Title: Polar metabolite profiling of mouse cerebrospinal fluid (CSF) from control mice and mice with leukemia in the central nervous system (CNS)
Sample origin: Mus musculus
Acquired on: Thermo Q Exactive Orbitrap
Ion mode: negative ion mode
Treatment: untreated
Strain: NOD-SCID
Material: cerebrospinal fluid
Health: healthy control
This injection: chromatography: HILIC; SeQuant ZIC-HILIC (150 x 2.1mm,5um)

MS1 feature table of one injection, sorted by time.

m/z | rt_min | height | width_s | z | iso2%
356.084 | 8.17 | 7.6e5 | 10 | - | -
76.970 | 8.17 | 7.1e5 | 27 | - | -
387.105 | 8.17 | 5.7e5 | 27 | - | -
104.035 | 8.17 | 4.8e5 | 14 | - | -
370.064 | 8.17 | 4.8e5 | 22 | - | -
354.057 | 8.17 | 4.7e5 | 14 | - | -
103.000 | 8.17 | 4.4e5 | 6 | - | -
380.065 | 8.19 | 6.2e5 | 17 | - | -
86.025 | 8.19 | 4.0e6 | 11 | - | -
131.018 | 8.19 | 2.8e6 | 6 | - | -
290.057 | 8.19 | 2.1e6 | 14 | - | -
174.077 | 8.19 | 1.1e6 | 37 | - | -
335.070 | 8.19 | 1.0e6 | 11 | - | -
334.882 | 8.19 | 9.4e5 | 14 | - | -
507.080 | 8.19 | 8.6e5 | 17 | - | -
350.042 | 8.19 | 7.9e5 | 5 | - | -
266.999 | 8.19 | 7.8e5 | 3 | - | -
335.010 | 8.19 | 6.3e5 | 10 | - | -
246.067 | 8.19 | 6.1e5 | 6 | - | -
334.064 | 8.19 | 5.4e5 | 10 | - | -
253.093 | 8.19 | 4.9e5 | 13 | - | -
457.030 | 8.19 | 4.7e5 | 6 | - | -
169.014 | 8.19 | 4.5e5 | 8 | - | -
234.062 | 8.22 | 4.9e6 | 12 | 1 | -
353.054 | 8.22 | 4.8e6 | 13 | - | -
163.016 | 8.22 | 1.7e6 | 19 | - | -
247.063 | 8.22 | 1.4e6 | 12 | - | -
83.762 | 8.22 | 1.1e6 | 14 | - | -
352.057 | 8.22 | 9.1e5 | 14 | - | -
130.051 | 8.22 | 9.1e5 | 38 | - | -
127.021 | 8.22 | 8.6e5 | 8 | - | -
187.042 | 8.22 | 5.9e5 | 13 | - | -
477.070 | 8.22 | 5.5e5 | 21 | - | -
163.019 | 8.25 | 4.0e6 | 8 | - | -
172.025 | 8.25 | 2.1e6 | 41 | - | -
131.035 | 8.25 | 1.9e6 | 32 | - | -
120.067 | 8.25 | 1.8e6 | 64 | - | -
372.079 | 8.25 | 1.6e6 | 12 | - | -
376.050 | 8.25 | 1.3e6 | 14 | - | -
247.094 | 8.25 | 1.1e6 | 8 | - | -
334.068 | 8.25 | 7.1e5 | 13 | - | -
192.023 | 8.25 | 6.2e5 | 8 | - | -
166.033 | 8.25 | 5.8e5 | 6 | - | -
516.037 | 8.27 | 9.4e5 | 10 | - | -
446.991 | 8.27 | 3.8e6 | 14 | 1 | 3
542.046 | 8.27 | 1.7e6 | 13 | - | -
83.014 | 8.27 | 1.5e6 | 32 | - | -
457.085 | 8.27 | 1.5e6 | 16 | - | -
110.025 | 8.27 | 1.4e6 | 41 | - | -
162.969 | 8.27 | 1.2e6 | 10 | - | -
98.025 | 8.27 | 1.2e6 | 35 | - | -
232.046 | 8.27 | 1.1e6 | 10 | - | -
354.068 | 8.27 | 1.0e6 | 5 | - | -
73.029 | 8.27 | 7.9e5 | 38 | - | -
72.993 | 8.27 | 6.9e5 | 13 | - | -
107.999 | 8.27 | 6.6e5 | 29 | - | -
352.094 | 8.27 | 6.1e5 | 13 | - | -
170.046 | 8.27 | 5.7e5 | 8 | - | -
161.046 | 8.27 | 4.9e5 | 8 | - | -
91.040 | 8.27 | 4.8e5 | 13 | - | -
100.988 | 8.27 | 4.6e5 | 6 | - | -
353.090 | 8.29 | 2.0e6 | 14 | - | -
181.072 | 8.30 | 5.2e6 | 14 | - | -
86.025 | 8.30 | 4.9e6 | 22 | - | -
394.081 | 8.30 | 4.2e6 | 11 | 1 | -
393.082 | 8.30 | 1.4e6 | 22 | - | -
163.081 | 8.30 | 1.3e6 | 13 | - | -
154.034 | 8.30 | 9.6e5 | 30 | - | -
231.032 | 8.30 | 7.4e5 | 14 | - | -
335.204 | 8.30 | 7.4e5 | 15 | - | -
271.960 | 8.30 | 6.8e5 | 11 | - | -
74.025 | 8.30 | 5.8e5 | 19 | - | -
118.999 | 8.30 | 5.3e5 | 8 | - | -
249.062 | 8.33 | 1.1e6 | 31 | - | -
108.004 | 8.33 | 1.0e6 | 70 | - | -
157.037 | 8.33 | 7.9e5 | 19 | - | -
287.052 | 8.33 | 6.5e5 | 6 | - | -
386.095 | 8.33 | 6.0e5 | 8 | - | -
261.073 | 8.33 | 5.8e5 | 15 | - | -
354.093 | 8.33 | 5.7e5 | 10 | - | -
211.025 | 8.33 | 4.9e5 | 6 | - | -
82.030 | 8.35 | 3.9e6 | 37 | - | -
155.018 | 8.35 | 3.2e6 | 38 | - | -
163.031 | 8.35 | 2.9e6 | 17 | - | -
123.056 | 8.35 | 2.2e6 | 68 | - | -
81.046 | 8.35 | 2.1e6 | 32 | - | -
121.041 | 8.35 | 1.3e6 | 68 | - | -
141.019 | 8.35 | 8.5e5 | 16 | - | -
320.063 | 8.35 | 7.8e5 | 14 | - | -
407.084 | 8.35 | 6.7e5 | 19 | - | -
139.051 | 8.35 | 6.2e5 | 17 | - | -
269.962 | 8.35 | 6.0e5 | 10 | - | -
325.095 | 8.37 | 6.1e5 | 11 | - | -
135.024 | 8.38 | 2.5e6 | 6 | - | -
88.040 | 8.38 | 9.5e5 | 16 | - | -
307.034 | 8.38 | 6.4e5 | 10 | - | -
359.043 | 8.38 | 5.9e5 | 5 | - | -
411.068 | 8.40 | 4.8e5 | 11 | - | -
291.072 | 8.41 | 4.3e6 | 19 | - | -
373.070 | 8.41 | 3.9e6 | 8 | 1 | -
78.919 | 8.41 | 2.2e6 | 22 | - | -
80.917 | 8.41 | 2.1e6 | 13 | - | -
273.062 | 8.41 | 1.2e6 | 13 | - | -
242.951 | 8.41 | 1.0e6 | 14 | - | -
140.919 | 8.41 | 6.8e5 | 8 | - | -
102.028 | 8.41 | 5.5e5 | 21 | - | -
350.054 | 8.41 | 5.4e5 | 13 | - | -
276.073 | 8.41 | 5.3e5 | 22 | - | -
297.047 | 8.41 | 5.1e5 | 7 | - | -
224.763 | 8.41 | 4.5e5 | 7 | - | -
372.074 | 8.42 | 1.0e6 | 6 | - | -
109.041 | 8.43 | 3.5e6 | 13 | - | -
219.051 | 8.43 | 3.5e6 | 13 | - | -
157.062 | 8.43 | 1.7e6 | 10 | - | -
213.982 | 8.43 | 1.6e6 | 70 | - | -
217.049 | 8.43 | 1.0e6 | 6 | - | -
280.978 | 8.43 | 1.0e6 | 6 | - | -
222.765 | 8.43 | 9.9e5 | 6 | - | -
344.079 | 8.43 | 9.5e5 | 6 | - | -
262.062 | 8.43 | 9.2e5 | 19 | - | -
184.025 | 8.43 | 8.3e5 | 19 | - | -
282.976 | 8.43 | 8.1e5 | 7 | - | -
375.085 | 8.43 | 7.4e5 | 9 | - | -
183.030 | 8.43 | 6.9e5 | 11 | - | -
122.025 | 8.43 | 5.6e5 | 100 | - | -
163.010 | 8.43 | 5.6e5 | 13 | - | -
276.988 | 8.43 | 5.3e5 | 5 | - | -
142.917 | 8.43 | 4.9e5 | 8 | - | -
411.097 | 8.43 | 4.5e5 | 5 | - | -
345.075 | 8.45 | 3.5e6 | 7 | 1 | -
387.068 | 8.45 | 6.0e5 | 7 | - | -
263.058 | 8.46 | 5.3e6 | 25 | - | -
185.009 | 8.46 | 2.4e6 | 22 | - | -
167.021 | 8.46 | 1.9e6 | 11 | - | -
403.111 | 8.46 | 1.8e6 | 7 | 1 | -
546.958 | 8.46 | 1.6e6 | 11 | 1 | 21
244.949 | 8.46 | 1.4e6 | 16 | - | -
202.049 | 8.46 | 9.3e5 | 6 | - | -
403.053 | 8.46 | 8.8e5 | 5 | - | -
357.047 | 8.46 | 8.7e5 | 5 | - | -
267.015 | 8.46 | 7.8e5 | 4 | - | -
310.057 | 8.46 | 7.7e5 | 6 | - | -
401.036 | 8.46 | 6.9e5 | 11 | - | -
325.042 | 8.46 | 6.8e5 | 11 | - | -
295.048 | 8.46 | 5.9e5 | 10 | - | -
403.089 | 8.46 | 5.6e5 | 5 | - | -
376.089 | 8.46 | 5.1e5 | 7 | - | -
366.971 | 8.46 | 4.7e5 | 25 | - | -
244.046 | 8.46 | 4.7e5 | 3 | - | -
288.072 | 8.46 | 4.5e5 | 6 | - | -
271.046 | 8.46 | 4.4e5 | 5 | - | -
338.062 | 8.48 | 5.4e6 | 25 | - | -
163.081 | 8.48 | 2.2e6 | 8 | - | -
212.057 | 8.48 | 2.1e6 | 11 | - | -
211.002 | 8.48 | 1.8e6 | 8 | - | -
371.029 | 8.48 | 1.2e6 | 12 | - | -
245.044 | 8.48 | 1.2e6 | 6 | - | -
189.041 | 8.48 | 9.5e5 | 6 | - | -
334.058 | 8.48 | 7.8e5 | 10 | - | -
331.054 | 8.48 | 7.0e5 | 8 | - | -
239.020 | 8.48 | 5.7e5 | 6 | - | -
318.987 | 8.48 | 5.1e5 | 5 | - | -
317.052 | 8.48 | 5.0e5 | 5 | - | -
253.035 | 8.48 | 4.5e5 | 3 | - | -
349.040 | 8.51 | 4.5e6 | 14 | - | -
134.987 | 8.51 | 3.2e6 | 8 | - | -
103.007 | 8.51 | 2.1e6 | 8 | - | -
162.969 | 8.51 | 2.1e6 | 8 | - | -
214.956 | 8.51 | 1.7e6 | 13 | - | -
337.089 | 8.51 | 1.3e6 | 11 | - | -
367.100 | 8.51 | 8.2e5 | 9 | - | -
351.055 | 8.51 | 8.0e5 | 10 | - | -
301.067 | 8.51 | 7.1e5 | 3 | - | -
365.013 | 8.51 | 7.1e5 | 5 | - | -
307.025 | 8.51 | 6.9e5 | 6 | - | -
396.971 | 8.51 | 6.2e5 | 14 | - | -
333.083 | 8.51 | 6.0e5 | 19 | - | -
357.058 | 8.51 | 5.5e5 | 6 | - | -
485.064 | 8.51 | 5.4e5 | 3 | - | -
435.095 | 8.51 | 5.0e5 | 6 | - | -
264.061 | 8.51 | 4.9e5 | 8 | - | -
135.021 | 8.54 | 3.2e6 | 6 | - | -
316.991 | 8.54 | 2.4e6 | 13 | 1 | -
506.981 | 8.54 | 2.3e6 | 11 | 1 | -
246.062 | 8.54 | 2.3e6 | 9 | - | -
216.954 | 8.54 | 1.5e6 | 13 | - | -
339.064 | 8.54 | 1.4e6 | 14 | - | -
343.034 | 8.54 | 1.4e6 | 11 | - | -
293.069 | 8.54 | 1.2e6 | 6 | - | -
102.976 | 8.54 | 9.3e5 | 10 | - | -
517.051 | 8.54 | 8.2e5 | 11 | - | -
340.078 | 8.54 | 8.1e5 | 8 | - | -
461.062 | 8.54 | 8.0e5 | 8 | - | -
241.035 | 8.54 | 6.8e5 | 5 | - | -
455.117 | 8.54 | 6.2e5 | 11 | - | -
273.025 | 8.54 | 5.0e5 | 8 | - | -
489.057 | 8.56 | 8.8e5 | 11 | - | -
229.977 | 8.56 | 3.7e6 | 23 | - | -
355.052 | 8.56 | 3.5e6 | 15 | 1 | -
135.019 | 8.56 | 3.4e6 | 6 | - | -
